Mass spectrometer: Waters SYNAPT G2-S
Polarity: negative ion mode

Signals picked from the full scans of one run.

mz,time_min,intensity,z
357.140,13.53,6.5e2,-
407.153,13.53,4.9e2,-
992.481,13.53,4.2e2,-
185.074,13.54,1.6e3,2
192.083,13.54,9.8e2,-
840.209,13.54,5.9e2,-
79.957,13.54,4.6e2,-
264.857,13.54,4.5e2,-
178.067,13.57,1.2e3,-
767.547,13.57,5.4e2,-
297.118,13.59,5.8e2,-
240.911,13.61,5.3e2,-
274.885,13.62,2.4e3,1
342.872,13.62,1.7e3,1
206.898,13.62,1.5e3,-
393.137,13.62,9.3e2,-
306.918,13.62,8.7e2,-
157.012,13.62,5.7e2,-
510.878,13.64,5.3e2,-
410.859,13.66,1.2e3,1
614.821,13.67,7.3e2,-
374.905,13.67,5.9e2,-
524.886,13.69,8.6e2,-
442.893,13.69,8.5e2,-
478.846,13.69,8.3e2,-
728.846,13.69,7.8e2,-
546.833,13.69,7.7e2,-
238.932,13.69,7.7e2,-
750.798,13.69,6.5e2,-
102.957,13.69,6.2e2,-
592.870,13.69,6.2e2,-
646.854,13.69,5.9e2,-
812.803,13.69,5.7e2,-
660.859,13.69,5.6e2,-
258.915,13.69,5.4e2,-
786.841,13.69,5.1e2,-
456.899,13.69,5.0e2,-
796.831,13.69,4.8e2,-
996.817,13.71,3.8e3,-
1132.791,13.71,2.5e3,-
894.837,13.71,1.6e3,-
826.849,13.71,1.4e3,-
650.866,13.71,1.2e3,1
718.850,13.71,1.1e3,-
1000.793,13.71,1.0e3,-
725.870,13.71,9.8e2,1
930.822,13.71,9.2e2,-
886.772,13.71,8.3e2,-
864.819,13.71,7.6e2,1
1022.743,13.71,6.7e2,-
904.812,13.71,6.4e2,-
1043.770,13.71,6.1e2,-
948.778,13.71,5.7e2,1
818.777,13.71,5.6e2,-
932.811,13.71,5.1e2,1
828.831,13.71,5.1e2,-
986.779,13.71,5.0e2,-
899.816,13.71,4.8e2,-
1136.771,13.71,4.6e2,-
630.882,13.71,4.5e2,-
858.803,13.71,4.3e2,-
714.842,13.71,4.2e2,-
876.817,13.73,3.4e3,1
672.856,13.73,3.3e3,1
808.831,13.73,3.3e3,1
944.804,13.73,3.1e3,-
740.843,13.73,3.1e3,1
1012.790,13.73,2.9e3,-
1064.804,13.73,2.8e3,-
936.816,13.73,2.5e3,-
249.963,13.73,2.3e3,-
902.825,13.73,2.2e3,-
970.810,13.73,2.0e3,-
868.829,13.73,2.0e3,-
1038.796,13.73,1.9e3,-
1080.778,13.73,1.9e3,1
582.879,13.73,1.7e3,1
834.838,13.73,1.6e3,-
1148.765,13.73,1.5e3,-
870.810,13.73,1.2e3,-
978.797,13.73,1.1e3,-
1122.753,13.73,9.4e2,-
972.797,13.73,9.2e2,-
910.808,13.73,8.3e2,-
1046.784,13.73,8.0e2,-
1014.780,13.73,7.9e2,-
510.881,13.73,7.5e2,-
766.850,13.73,7.4e2,-
954.756,13.73,7.3e2,1
394.890,13.73,7.2e2,-
562.897,13.73,6.6e2,-
578.867,13.73,6.3e2,-
1016.764,13.73,6.3e2,-
1048.767,13.73,6.2e2,-
842.821,13.73,6.2e2,-
290.948,13.73,5.6e2,-
682.809,13.73,5.6e2,-
880.793,13.73,5.5e2,1
975.788,13.73,5.5e2,-
1096.746,13.73,5.2e2,-
